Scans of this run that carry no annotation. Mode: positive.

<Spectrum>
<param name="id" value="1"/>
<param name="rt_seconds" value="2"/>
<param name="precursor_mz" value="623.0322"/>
<masses>167.086 213.152 263.000 329.846 331.949 342.983 368.936 393.963 416.013 440.909 456.003 476.003 477.991 540.004 541.001 558.020 623.026</masses>
<heights>26 24 26 27 33 29 28 39 24 26 22 22 18 85 33 44 100</heights>
</Spectrum>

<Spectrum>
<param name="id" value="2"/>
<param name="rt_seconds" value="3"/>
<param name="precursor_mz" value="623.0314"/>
<masses>249.986 290.006 308.931 327.982 370.714 391.976 394.973 413.260 413.980 433.982 434.961 436.911 477.980 540.004 603.868 623.026</masses>
<heights>24 16 27 22 23 18 23 15 34 24 19 24 39 100 24 84</heights>
</Spectrum>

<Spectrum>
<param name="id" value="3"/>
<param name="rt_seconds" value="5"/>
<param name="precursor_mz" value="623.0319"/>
<masses>291.952 311.999 348.913 353.947 413.974 455.980 457.984 475.980 477.998 522.917 523.208 540.005 558.026 559.010 617.653 623.034</masses>
<heights>24 27 24 14 33 15 17 21 33 22 21 65 20 16 21 100</heights>
</Spectrum>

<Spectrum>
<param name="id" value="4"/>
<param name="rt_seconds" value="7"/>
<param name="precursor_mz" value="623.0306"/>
<masses>207.071 308.881 341.001 358.881 393.971 413.973 416.953 455.990 475.991 477.986 494.016 495.997 540.005 540.997 558.018 559.006 623.031</masses>
<heights>21 22 24 22 29 28 24 19 25 23 24 22 60 22 37 15 100</heights>
</Spectrum>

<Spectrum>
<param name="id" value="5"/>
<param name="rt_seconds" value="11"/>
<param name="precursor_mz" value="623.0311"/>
<masses>130.999 289.944 291.941 331.949 353.948 375.969 393.976 413.967 415.969 457.017 476.004 478.001 540.004 558.016 623.030</masses>
<heights>18 14 14 18 15 15 10 9 9 10 16 20 66 22 100</heights>
</Spectrum>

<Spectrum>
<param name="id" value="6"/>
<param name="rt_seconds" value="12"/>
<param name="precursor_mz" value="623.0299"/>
<masses>173.080 266.997 290.862 351.963 415.981 430.663 455.979 466.920 475.983 477.989 540.004 540.998 559.023 623.026</masses>
<heights>21 19 21 13 14 19 23 21 15 26 68 15 25 100</heights>
</Spectrum>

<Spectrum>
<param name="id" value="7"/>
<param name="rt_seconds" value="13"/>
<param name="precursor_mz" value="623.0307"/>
<masses>289.939 291.769 330.768 332.948 358.816 379.837 393.971 395.975 415.964 420.938 455.967 455.995 475.991 477.987 540.002 540.102 558.018 623.025</masses>
<heights>18 29 23 15 23 23 23 16 18 24 24 22 17 97 100 26 18 55</heights>
</Spectrum>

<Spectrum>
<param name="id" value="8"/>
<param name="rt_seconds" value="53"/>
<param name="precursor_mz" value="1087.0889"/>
<masses>120.080 166.084 167.088 250.121 365.117 491.237 586.126 656.088 699.105 922.012 923.010 987.750</masses>
<heights>6 38 10 6 6 6 7 6 6 100 29 6</heights>
</Spectrum>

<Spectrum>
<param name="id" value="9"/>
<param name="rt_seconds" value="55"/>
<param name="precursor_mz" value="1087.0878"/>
<masses>120.079 166.086 217.164 227.074 249.119 328.173 408.273 503.995 594.661 608.665 747.140 922.011 923.016 923.203 924.021</masses>
<heights>8 19 6 5 6 5 5 6 6 6 5 100 20 4 7</heights>
</Spectrum>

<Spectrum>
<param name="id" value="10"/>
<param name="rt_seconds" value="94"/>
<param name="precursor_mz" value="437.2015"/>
<masses>101.074 104.054 116.070 130.051 136.077 147.077 169.133 197.128 198.121 201.117 203.055 203.101 204.102 227.101 244.128 349.036 350.181 353.179</masses>
<heights>20 12 18 26 39 39 20 14 12 14 11 29 13 20 100 12 12 12</heights>
</Spectrum>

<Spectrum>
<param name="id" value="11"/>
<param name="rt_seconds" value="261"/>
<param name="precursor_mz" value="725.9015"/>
<masses>229.151 244.128 245.114 246.116 314.172 395.263 417.272 455.285 496.280 525.294 526.302 583.310 607.362 624.367 625.377 660.425 705.394 723.390</masses>
<heights>13 32 100 37 18 26 10 11 11 13 11 29 16 41 21 11 13 12</heights>
</Spectrum>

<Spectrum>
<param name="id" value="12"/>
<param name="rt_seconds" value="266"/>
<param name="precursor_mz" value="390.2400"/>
<masses>51.993 92.056 103.056 104.019 105.073 117.067 118.073 120.082 131.076 132.084 161.087 188.143 189.145 192.994 231.148 245.165 277.155 278.159</masses>
<heights>12 12 13 13 13 12 13 55 15 47 12 100 21 13 54 40 21 16</heights>
</Spectrum>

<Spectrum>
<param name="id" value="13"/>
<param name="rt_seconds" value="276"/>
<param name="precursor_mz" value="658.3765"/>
<masses>183.146 196.127 197.129 211.143 229.154 230.117 245.114 246.121 314.188 339.329 342.183 360.191 455.269 472.293 473.271 474.280 583.324 584.330</masses>
<heights>21 18 21 23 44 25 100 20 30 18 18 21 26 33 35 19 55 34</heights>
</Spectrum>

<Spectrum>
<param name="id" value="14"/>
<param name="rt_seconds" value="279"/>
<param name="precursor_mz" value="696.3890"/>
<masses>154.097 200.137 201.140 228.131 245.111 246.114 272.166 306.221 342.180 360.184 376.233 455.260 471.293 472.292 533.267 583.320 629.635 630.363</masses>
<heights>11 26 20 27 100 10 10 11 12 16 13 14 12 15 11 30 12 10</heights>
</Spectrum>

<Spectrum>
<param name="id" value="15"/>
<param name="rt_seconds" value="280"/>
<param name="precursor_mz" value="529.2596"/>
<masses>83.048 87.040 97.067 130.062 131.069 155.079 225.027 227.115 228.118 229.152 255.111 256.115 283.102 284.107 299.160 317.089 372.934 401.188</masses>
<heights>6 7 7 7 10 6 7 86 28 28 100 19 45 9 6 8 6 7</heights>
</Spectrum>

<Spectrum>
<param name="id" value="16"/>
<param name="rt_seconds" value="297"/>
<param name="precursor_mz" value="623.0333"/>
<masses>116.072 133.086 183.150 211.145 213.120 229.153 240.088 271.112 273.134 283.163 301.128 326.205 398.188 403.487 481.173 527.625 558.027 623.030</masses>
<heights>52 36 58 57 34 98 33 49 42 61 57 100 85 34 33 33 34 72</heights>
</Spectrum>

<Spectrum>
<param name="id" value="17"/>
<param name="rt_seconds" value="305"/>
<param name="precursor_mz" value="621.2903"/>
<masses>134.089 159.123 206.946 235.115 249.110 266.101 334.193 359.152 366.215 413.974 466.530 475.996 477.990 486.727 505.245 540.009 551.940 594.370</masses>
<heights>58 66 60 56 80 65 67 94 68 59 65 92 100 62 63 64 61 62</heights>
</Spectrum>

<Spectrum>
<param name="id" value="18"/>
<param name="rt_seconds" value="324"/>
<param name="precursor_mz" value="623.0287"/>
<masses>102.068 120.083 133.085 146.071 147.036 149.017 252.081 281.151 281.197 322.176 352.126 391.018 393.968 453.064 464.458 540.006 547.437 623.033</masses>
<heights>49 47 41 47 48 47 44 42 42 43 43 56 47 46 50 82 45 100</heights>
</Spectrum>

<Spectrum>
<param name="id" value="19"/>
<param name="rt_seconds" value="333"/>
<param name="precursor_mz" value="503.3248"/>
<masses>134.105 194.178 222.929 223.089 244.170 245.174 250.078 258.142 260.162 261.164 277.029 278.092 288.150 304.992 382.049 400.100 426.027 441.256</masses>
<heights>10 9 9 12 100 31 9 10 83 24 9 12 9 11 9 10 10 9</heights>
</Spectrum>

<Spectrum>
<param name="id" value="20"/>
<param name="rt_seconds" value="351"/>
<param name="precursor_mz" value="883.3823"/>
<masses>151.072 168.983 169.024 211.142 216.131 257.102 343.196 404.922 431.002 431.163 453.187 453.293 454.189 454.275 455.186 511.943 662.703 794.332</masses>
<heights>8 7 8 9 11 10 8 8 8 8 100 10 16 9 10 8 8 8</heights>
</Spectrum>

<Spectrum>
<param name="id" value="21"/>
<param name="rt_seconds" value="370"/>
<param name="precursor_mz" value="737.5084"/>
<masses>306.278 307.282 323.305 324.307 325.311 437.191 438.197</masses>
<heights>15 5 100 24 3 14 4</heights>
</Spectrum>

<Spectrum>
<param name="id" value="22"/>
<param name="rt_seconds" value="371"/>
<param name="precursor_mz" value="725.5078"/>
<masses>102.066 127.052 178.780 230.151 294.277 294.322 295.281 311.305 312.308 313.316 315.363 386.116 415.227 437.196 438.195 439.190 536.957 542.833</masses>
<heights>6 6 6 6 33 6 7 100 54 15 6 6 6 29 18 7 6 7</heights>
</Spectrum>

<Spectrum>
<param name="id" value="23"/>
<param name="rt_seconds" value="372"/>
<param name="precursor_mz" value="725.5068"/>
<masses>87.104 123.119 179.808 194.776 205.194 224.067 224.239 294.278 311.045 311.304 312.307 313.317 437.195 438.193 438.301 439.199 512.117 525.098</masses>
<heights>4 4 4 3 3 4 3 19 4 100 23 6 21 8 4 4 4 4</heights>
</Spectrum>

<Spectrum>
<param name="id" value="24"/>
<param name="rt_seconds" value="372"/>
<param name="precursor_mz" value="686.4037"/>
<masses>119.081 136.032 151.021 154.046 214.067 226.098 253.136 270.115 270.185 271.186 272.200 272.240 273.202 284.142 320.676 437.198 438.196 559.099</masses>
<heights>12 11 13 12 12 11 11 11 100 26 79 27 18 12 13 42 18 13</heights>
</Spectrum>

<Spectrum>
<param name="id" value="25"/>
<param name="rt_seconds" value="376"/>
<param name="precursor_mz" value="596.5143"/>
<masses>132.032 184.087 190.088 228.105 270.185 271.189 272.200 273.203 273.257 274.198 288.194 306.998 308.294 324.150 325.320 325.380 326.324 332.183</masses>
<heights>4 4 4 4 51 19 100 33 3 8 9 3 25 3 76 5 12 4</heights>
</Spectrum>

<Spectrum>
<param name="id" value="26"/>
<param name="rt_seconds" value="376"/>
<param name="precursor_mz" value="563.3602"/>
<masses>179.084 200.238 202.110 220.147 227.032 272.199 273.204 274.204 277.744 288.198 289.197 289.349 291.151 292.167 294.181 294.246 325.313 409.201</masses>
<heights>11 12 10 10 10 84 29 16 12 18 56 10 10 46 100 11 10 11</heights>
</Spectrum>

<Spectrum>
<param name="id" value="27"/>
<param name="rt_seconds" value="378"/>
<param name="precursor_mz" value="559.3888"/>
<masses>85.071 223.788 270.185 270.252 271.188 272.088 272.200 273.201 273.241 285.205 288.194 289.198 290.203 291.154 294.178 313.319 327.267 337.100</masses>
<heights>3 3 51 3 14 3 82 24 4 6 100 27 6 3 3 3 4 3</heights>
</Spectrum>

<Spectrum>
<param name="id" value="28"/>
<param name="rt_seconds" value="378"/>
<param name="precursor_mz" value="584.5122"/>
<masses>177.107 189.117 241.177 254.882 270.185 271.187 272.201 273.202 274.205 288.194 291.158 294.184 296.293 297.295 308.294 313.320 314.320 481.047</masses>
<heights>6 5 5 6 47 7 100 21 7 6 5 6 18 7 5 57 14 6</heights>
</Spectrum>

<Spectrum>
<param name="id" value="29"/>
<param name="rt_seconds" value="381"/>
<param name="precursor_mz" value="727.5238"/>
<masses>189.073 226.110 281.804 296.295 313.320 314.322 314.956 325.323 340.198 398.924 407.245 494.928 497.199 499.211 586.353 632.299 667.314 690.569</masses>
<heights>12 13 17 24 100 41 17 13 11 15 11 12 15 12 11 12 16 11</heights>
</Spectrum>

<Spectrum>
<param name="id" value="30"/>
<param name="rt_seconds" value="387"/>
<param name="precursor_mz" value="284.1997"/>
<masses>119.088 132.046 156.081 158.086 159.068 160.071 168.081 172.036 172.077 173.082 175.063 184.075 185.081 186.054 188.068 198.092 199.095 284.201</masses>
<heights>14 17 22 16 100 19 20 16 38 16 39 62 30 35 14 22 18 22</heights>
</Spectrum>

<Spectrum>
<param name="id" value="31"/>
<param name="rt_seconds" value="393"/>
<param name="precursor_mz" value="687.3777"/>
<masses>115.091 133.083 263.136 317.134 327.306 335.153 336.156 339.129 353.161 354.169 409.189 409.994 410.191 410.234 411.192 595.332 596.320 636.079</masses>
<heights>5 6 5 6 6 21 5 5 28 15 100 5 30 5 7 13 5 5</heights>
</Spectrum>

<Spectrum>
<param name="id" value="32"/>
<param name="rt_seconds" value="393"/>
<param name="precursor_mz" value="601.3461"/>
<masses>130.109 228.973 246.997 294.925 299.218 303.096 303.207 313.117 314.216 320.199 321.198 323.159 323.233 324.161 324.198 325.234 333.133 459.826</masses>
<heights>8 9 7 8 7 8 10 7 11 38 11 100 8 17 8 8 8 7</heights>
</Spectrum>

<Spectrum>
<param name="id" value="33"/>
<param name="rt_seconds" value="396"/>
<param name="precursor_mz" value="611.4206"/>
<masses>98.132 118.096 155.116 158.067 180.892 202.082 284.193 286.219 298.215 299.219 301.068 314.211 315.213 316.216 338.032 357.060 357.199 359.201</masses>
<heights>11 11 9 9 10 9 10 12 100 26 9 88 28 11 10 9 11 11</heights>
</Spectrum>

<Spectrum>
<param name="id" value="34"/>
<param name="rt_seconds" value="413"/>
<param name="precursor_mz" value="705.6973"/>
<masses>156.954 192.795 254.156 323.316 324.217 336.324 337.324 337.381 353.351 354.356 355.369 371.285 375.337 376.331 413.257 422.506 454.305 500.867</masses>
<heights>10 11 10 9 10 22 9 10 100 27 12 9 14 20 11 9 10 10</heights>
</Spectrum>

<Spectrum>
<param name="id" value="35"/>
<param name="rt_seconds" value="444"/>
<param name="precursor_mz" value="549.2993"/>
<masses>104.990 149.020 151.019 171.065 179.100 228.130 233.111 247.225 276.200 288.191 291.230 379.112 379.170 379.222 380.174 381.175 382.174 487.180</masses>
<heights>6 7 7 6 6 6 15 6 6 8 6 6 100 12 46 8 7 6</heights>
</Spectrum>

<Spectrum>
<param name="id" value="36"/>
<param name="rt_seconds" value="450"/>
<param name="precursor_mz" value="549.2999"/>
<masses>99.119 104.995 114.136 135.125 163.115 233.108 240.187 272.164 314.346 351.136 358.203 379.169 380.173 381.163 414.179 470.308 478.900 549.295</masses>
<heights>9 12 10 10 10 11 11 9 11 14 13 100 38 11 11 10 10 10</heights>
</Spectrum>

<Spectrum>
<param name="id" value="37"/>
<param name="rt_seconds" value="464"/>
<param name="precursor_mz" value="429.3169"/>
<masses>84.084 97.107 112.131 169.022 218.955 235.976 260.232 289.201 299.256 299.291 324.327 327.288 335.128 357.233 357.300 371.156 376.991 429.315</masses>
<heights>12 9 10 10 10 8 8 8 14 9 13 18 12 8 9 8 9 100</heights>
</Spectrum>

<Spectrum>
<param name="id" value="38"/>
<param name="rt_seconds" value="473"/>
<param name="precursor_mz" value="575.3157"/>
<masses>78.913 104.991 110.070 149.019 164.920 189.076 217.138 221.116 233.112 247.000 309.204 373.218 379.169 380.165 438.189 515.368 524.192 573.433</masses>
<heights>11 9 11 9 12 11 10 9 25 10 11 9 100 22 9 10 9 10</heights>
</Spectrum>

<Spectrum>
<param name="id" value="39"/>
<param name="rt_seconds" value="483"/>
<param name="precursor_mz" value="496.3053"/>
<masses>107.060 117.090 141.072 167.923 195.065 206.783 213.155 214.038 215.028 225.104 229.119 260.163 261.168 297.176 311.105 365.361 366.239 467.338</masses>
<heights>14 10 17 12 12 13 12 10 10 12 10 100 22 10 10 11 10 10</heights>
</Spectrum>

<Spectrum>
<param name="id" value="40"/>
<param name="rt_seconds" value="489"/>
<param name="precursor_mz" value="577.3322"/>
<masses>104.990 131.975 163.072 176.064 215.091 215.112 220.975 233.112 260.159 325.234 379.170 380.175 390.214 407.200 408.211 516.333 529.275 577.330</masses>
<heights>17 10 8 10 8 9 8 11 8 9 100 39 9 60 17 8 8 12</heights>
</Spectrum>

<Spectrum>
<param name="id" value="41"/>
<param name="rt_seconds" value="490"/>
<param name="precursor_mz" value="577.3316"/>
<masses>149.016 215.103 233.110 312.355 379.025 379.168 380.175 381.169 393.090 407.203 407.258 408.208 409.204 485.317 521.324 531.289 543.399 577.339</masses>
<heights>10 8 18 6 6 100 13 6 7 48 7 14 7 6 6 6 8 24</heights>
</Spectrum>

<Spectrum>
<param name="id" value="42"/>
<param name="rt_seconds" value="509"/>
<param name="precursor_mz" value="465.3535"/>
<masses>79.056 86.096 102.098 184.952 186.950 230.055 311.293 312.189 353.229 355.075 366.798 368.350 368.414 369.351 438.043 446.387 463.309 465.352</masses>
<heights>13 10 12 12 10 12 16 13 14 9 12 18 10 12 10 10 10 100</heights>
</Spectrum>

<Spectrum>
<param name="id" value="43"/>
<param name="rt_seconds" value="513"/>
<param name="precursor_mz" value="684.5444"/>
<masses>191.060 234.089 269.100 332.183 334.193 351.008 353.265 354.269 355.263 416.257 534.354 545.161 553.342 680.419 680.499 681.425 682.330 682.421</masses>
<heights>10 7 6 7 8 10 100 30 7 7 8 7 9 15 8 52 7 13</heights>
</Spectrum>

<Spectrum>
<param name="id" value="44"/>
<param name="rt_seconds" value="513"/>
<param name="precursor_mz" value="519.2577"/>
<masses>89.059 165.162 177.083 223.063 234.113 253.146 257.226 268.155 270.321 286.180 328.271 363.165 363.198 385.191 401.214 449.146 517.464 519.259</masses>
<heights>19 15 15 16 15 14 15 15 13 14 17 20 14 14 12 16 14 100</heights>
</Spectrum>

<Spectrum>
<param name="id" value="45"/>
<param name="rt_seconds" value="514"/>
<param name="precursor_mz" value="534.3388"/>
<masses>135.009 140.966 193.104 243.293 251.046 280.258 297.251 303.158 307.106 323.105 363.169 364.167 419.232 422.211 422.272 423.217 497.268 534.336</masses>
<heights>10 11 11 12 10 12 9 9 12 11 27 14 10 32 11 16 20 100</heights>
</Spectrum>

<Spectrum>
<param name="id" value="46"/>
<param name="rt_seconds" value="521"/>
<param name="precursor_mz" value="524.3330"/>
<masses>96.046 125.088 181.117 268.172 281.138 288.197 288.249 289.198 312.752 348.837 366.136 371.159 412.212 417.248 477.006 522.606 522.674 524.339</masses>
<heights>10 9 9 9 10 100 10 13 9 9 9 9 12 9 10 17 11 10</heights>
</Spectrum>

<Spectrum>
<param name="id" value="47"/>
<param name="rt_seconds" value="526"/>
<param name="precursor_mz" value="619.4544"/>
<masses>48.978 108.064 108.086 115.078 137.112 166.129 188.107 221.113 228.190 241.103 246.192 280.165 335.234 349.263 407.302 415.232 420.400 421.231</masses>
<heights>47 50 100 56 53 55 53 51 52 49 48 61 53 55 52 54 49 52</heights>
</Spectrum>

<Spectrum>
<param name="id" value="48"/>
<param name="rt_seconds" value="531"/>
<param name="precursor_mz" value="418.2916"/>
<masses>135.007 173.083 185.087 190.898 195.115 220.136 230.203 234.116 266.069 271.997 304.152 306.166 307.033 312.200 313.261 374.310 400.319 418.289</masses>
<heights>13 11 10 12 11 14 11 10 11 16 10 18 11 14 11 13 11 100</heights>
</Spectrum>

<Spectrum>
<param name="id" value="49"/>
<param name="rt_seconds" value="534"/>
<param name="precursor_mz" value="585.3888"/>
<masses>68.965 127.035 137.028 167.087 255.152 267.193 302.238 352.214 355.233 421.257 422.262 437.325 539.767 540.405 583.241 583.378 583.445 583.886</masses>
<heights>4 4 5 5 4 4 5 4 4 15 9 13 5 5 5 13 100 4</heights>
</Spectrum>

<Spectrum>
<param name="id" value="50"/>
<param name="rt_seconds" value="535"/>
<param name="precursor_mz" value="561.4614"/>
<masses>89.108 123.115 184.887 195.139 199.171 237.150 284.811 295.147 298.342 308.222 308.296 325.248 325.286 325.324 326.248 559.130 559.400 561.463</masses>
<heights>12 12 12 25 20 12 13 12 12 32 16 100 16 19 17 15 28 50</heights>
</Spectrum>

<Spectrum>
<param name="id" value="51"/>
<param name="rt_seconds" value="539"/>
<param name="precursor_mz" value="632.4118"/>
<masses>198.064 200.126 245.135 301.208 302.212 460.273 463.232 502.274 504.165 520.287 572.390 573.387 629.406 629.514 630.395 630.414 630.510 632.412</masses>
<heights>10 9 9 22 9 15 10 10 9 14 45 11 13 34 16 13 11 100</heights>
</Spectrum>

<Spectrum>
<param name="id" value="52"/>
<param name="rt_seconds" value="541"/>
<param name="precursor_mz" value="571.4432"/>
<masses>117.032 131.166 187.107 194.119 217.117 224.064 237.116 299.277 304.264 305.235 369.411 393.184 461.174 473.343 513.821 568.365 569.531 571.441</masses>
<heights>5 5 5 6 5 5 6 5 5 5 7 6 5 5 6 5 16 100</heights>
</Spectrum>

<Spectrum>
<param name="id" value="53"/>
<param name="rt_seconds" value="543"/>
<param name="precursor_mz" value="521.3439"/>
<masses>87.045 134.089 149.129 169.093 236.128 237.139 248.922 262.099 279.131 282.269 307.182 351.209 361.232 379.245 380.247 519.247 519.312 521.345</masses>
<heights>15 15 14 13 13 13 13 15 15 13 23 21 21 65 29 20 16 100</heights>
</Spectrum>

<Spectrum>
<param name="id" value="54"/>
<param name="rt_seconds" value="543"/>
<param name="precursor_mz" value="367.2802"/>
<masses>86.096 95.082 105.072 119.090 131.084 139.114 170.950 184.085 187.145 212.998 252.258 290.169 302.218 303.820 324.322 331.300 350.364 367.281</masses>
<heights>20 23 16 18 14 20 21 14 14 16 16 14 15 17 100 14 17 19</heights>
</Spectrum>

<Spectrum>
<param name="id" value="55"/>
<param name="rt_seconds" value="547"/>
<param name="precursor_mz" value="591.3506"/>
<masses>81.886 122.103 135.081 137.101 144.075 153.088 189.128 217.118 223.143 235.133 281.133 291.193 309.323 333.228 419.210 517.609 531.325 591.351</masses>
<heights>15 15 15 16 22 18 14 24 15 29 20 17 17 18 22 14 23 100</heights>
</Spectrum>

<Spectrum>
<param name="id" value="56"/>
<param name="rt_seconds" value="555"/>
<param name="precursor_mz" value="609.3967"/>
<masses>97.099 107.089 223.100 248.139 249.148 279.156 297.171 325.200 449.273 450.280 467.296 547.355 552.499 606.407 607.337 607.387 607.448 609.395</masses>
<heights>16 23 16 16 17 17 19 33 23 24 28 22 21 19 18 36 20 100</heights>
</Spectrum>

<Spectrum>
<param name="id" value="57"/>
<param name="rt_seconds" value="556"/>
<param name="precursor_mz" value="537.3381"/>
<masses>195.065 213.075 235.170 236.125 249.110 254.135 272.141 282.280 307.181 363.171 366.190 393.259 394.278 425.211 477.312 535.323 535.356 537.337</masses>
<heights>33 36 14 45 20 21 21 20 18 16 20 26 17 13 16 60 19 100</heights>
</Spectrum>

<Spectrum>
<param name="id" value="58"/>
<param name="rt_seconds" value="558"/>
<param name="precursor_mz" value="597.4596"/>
<masses>85.103 87.047 123.084 140.068 177.110 232.077 256.262 269.168 311.137 317.211 328.228 335.268 365.292 371.224 414.293 441.094 483.361 597.459</masses>
<heights>19 14 16 21 15 16 15 16 15 16 14 16 22 25 15 16 15 100</heights>
</Spectrum>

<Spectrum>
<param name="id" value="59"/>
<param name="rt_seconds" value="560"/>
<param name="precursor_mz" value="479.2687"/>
<masses>107.085 121.101 156.956 157.088 164.149 184.884 221.107 246.916 272.194 329.248 331.339 340.246 349.742 403.231 433.412 459.361 477.474 479.264</masses>
<heights>8 10 10 11 8 7 7 8 11 9 8 9 8 17 10 8 9 100</heights>
</Spectrum>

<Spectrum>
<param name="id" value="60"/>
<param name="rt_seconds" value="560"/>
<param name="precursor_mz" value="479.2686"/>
<masses>95.084 137.133 138.057 157.086 175.158 177.052 192.175 205.194 236.101 250.182 270.229 272.200 281.171 346.157 372.125 378.189 390.315 479.269</masses>
<heights>13 12 14 10 12 13 10 10 12 11 12 21 13 14 13 11 11 100</heights>
</Spectrum>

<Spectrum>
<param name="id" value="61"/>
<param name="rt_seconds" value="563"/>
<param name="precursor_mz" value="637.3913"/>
<masses>133.163 193.082 211.096 212.098 251.063 260.171 271.115 284.196 292.218 334.157 344.155 353.126 465.257 519.297 525.275 574.376 635.378 637.393</masses>
<heights>19 13 100 34 15 19 20 12 15 18 12 14 17 13 18 14 21 88</heights>
</Spectrum>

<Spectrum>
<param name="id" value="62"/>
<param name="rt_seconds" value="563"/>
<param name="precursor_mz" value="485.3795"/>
<masses>133.106 169.118 173.093 174.855 176.064 185.152 190.165 191.181 197.078 239.233 255.238 260.161 317.346 331.952 376.228 482.269 483.256 485.383</masses>
<heights>12 10 10 15 11 10 11 10 12 10 11 11 12 11 12 11 11 100</heights>
</Spectrum>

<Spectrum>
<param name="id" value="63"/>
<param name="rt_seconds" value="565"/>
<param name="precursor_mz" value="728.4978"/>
<masses>164.025 181.157 184.096 186.126 204.162 215.137 262.192 307.222 395.722 537.487 589.514 591.526 685.437 685.518 686.438 687.441 688.452 728.496</masses>
<heights>4 4 5 9 4 5 4 4 4 5 10 14 100 6 52 14 6 7</heights>
</Spectrum>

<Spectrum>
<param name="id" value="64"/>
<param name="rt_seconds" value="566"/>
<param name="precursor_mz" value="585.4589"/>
<masses>111.083 136.081 151.038 157.081 252.924 257.140 267.810 269.269 337.238 355.128 417.385 425.170 438.301 528.375 558.131 583.377 583.451 585.460</masses>
<heights>3 4 3 3 3 3 4 3 3 3 3 3 3 3 3 4 3 100</heights>
</Spectrum>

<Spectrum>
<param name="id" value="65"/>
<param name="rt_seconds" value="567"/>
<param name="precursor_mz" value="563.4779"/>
<masses>258.129 262.998 295.233 308.220 309.228 313.096 325.246 371.267 384.225 392.241 393.247 482.386 504.362 505.365 515.415 561.320 561.370 563.486</masses>
<heights>44 21 25 86 26 20 100 31 21 46 24 23 23 21 20 40 22 29</heights>
</Spectrum>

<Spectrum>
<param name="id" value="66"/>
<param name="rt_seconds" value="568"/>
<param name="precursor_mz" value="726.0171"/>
<masses>133.087 175.133 215.144 229.150 233.175 244.165 589.518 607.387 608.402 663.459 664.455 665.478 685.434 685.513 686.441 687.443 723.427 723.508</masses>
<heights>5 10 7 4 9 6 4 4 4 6 6 4 100 9 48 13 4 4</heights>
</Spectrum>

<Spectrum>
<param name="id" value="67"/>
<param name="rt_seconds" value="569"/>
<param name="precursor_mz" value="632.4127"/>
<masses>117.098 147.068 163.069 184.102 209.080 235.152 251.091 293.170 308.145 326.159 340.749 460.263 516.319 520.283 572.394 573.393 630.395 632.414</masses>
<heights>13 15 13 14 21 18 13 14 18 13 13 13 19 24 41 22 25 100</heights>
</Spectrum>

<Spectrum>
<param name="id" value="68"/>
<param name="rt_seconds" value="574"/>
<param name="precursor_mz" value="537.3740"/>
<masses>92.901 137.136 151.119 183.083 262.109 282.275 283.283 304.119 363.250 367.243 367.282 381.260 381.335 396.245 406.172 462.248 535.346 537.371</masses>
<heights>23 21 23 26 26 42 20 29 33 29 20 29 30 23 31 41 22 100</heights>
</Spectrum>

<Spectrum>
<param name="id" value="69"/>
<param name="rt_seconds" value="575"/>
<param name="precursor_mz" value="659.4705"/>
<masses>203.121 261.774 276.131 349.253 397.255 439.204 448.301 457.281 495.263 519.832 551.329 551.394 552.344 554.410 607.389 628.467 656.489 659.467</masses>
<heights>11 10 10 10 9 22 11 10 100 9 61 10 17 10 53 10 12 100</heights>
</Spectrum>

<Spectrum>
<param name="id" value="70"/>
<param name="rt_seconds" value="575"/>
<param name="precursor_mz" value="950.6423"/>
<masses>62.926 83.873 117.092 137.108 175.066 188.071 242.853 283.165 286.046 286.180 286.226 287.180 288.194 289.198 290.171 290.198 551.501 781.497</masses>
<heights>4 5 6 4 8 4 5 4 4 53 8 15 100 45 9 5 4 4</heights>
</Spectrum>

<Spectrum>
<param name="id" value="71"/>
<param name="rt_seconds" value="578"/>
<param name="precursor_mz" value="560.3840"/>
<masses>177.088 178.092 181.085 193.119 199.097 236.126 276.124 281.170 309.204 336.140 337.812 413.285 433.281 441.308 448.263 459.261 515.327 560.389</masses>
<heights>62 12 12 18 13 24 14 19 47 13 12 19 22 19 16 25 16 100</heights>
</Spectrum>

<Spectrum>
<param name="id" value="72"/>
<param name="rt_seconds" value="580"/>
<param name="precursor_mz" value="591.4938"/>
<masses>102.072 130.159 132.098 133.087 139.143 244.097 275.170 310.311 311.296 312.302 319.186 376.891 378.305 386.848 390.272 461.232 588.546 591.496</masses>
<heights>8 6 6 7 6 7 6 7 9 6 6 7 6 6 6 7 11 100</heights>
</Spectrum>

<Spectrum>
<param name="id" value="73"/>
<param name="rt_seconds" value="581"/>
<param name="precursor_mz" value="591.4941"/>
<masses>133.092 193.118 310.309 340.356 348.161 367.308 390.736 395.323 396.431 407.189 520.358 533.325 537.313 537.410 554.264 589.369 589.430 591.493</masses>
<heights>10 7 9 7 5 6 5 5 6 5 5 5 8 5 5 10 5 100</heights>
</Spectrum>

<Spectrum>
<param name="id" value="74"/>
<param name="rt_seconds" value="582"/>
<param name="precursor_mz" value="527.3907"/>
<masses>111.117 123.117 149.100 155.101 179.063 184.891 186.100 219.211 307.107 311.294 321.267 348.287 363.129 363.175 441.161 454.310 461.392 527.387</masses>
<heights>9 9 9 12 12 15 9 9 14 9 8 10 8 10 9 9 11 100</heights>
</Spectrum>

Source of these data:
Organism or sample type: Pseudomonas aeruginosa
MS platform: maXis
Preparation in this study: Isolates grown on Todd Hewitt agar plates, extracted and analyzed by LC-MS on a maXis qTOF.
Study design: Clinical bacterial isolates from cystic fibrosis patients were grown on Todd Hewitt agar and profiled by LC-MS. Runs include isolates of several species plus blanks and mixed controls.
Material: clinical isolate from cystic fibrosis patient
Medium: Todd Hewitt agar
Project: CF Strains Todd Hewitt Agar
MassIVE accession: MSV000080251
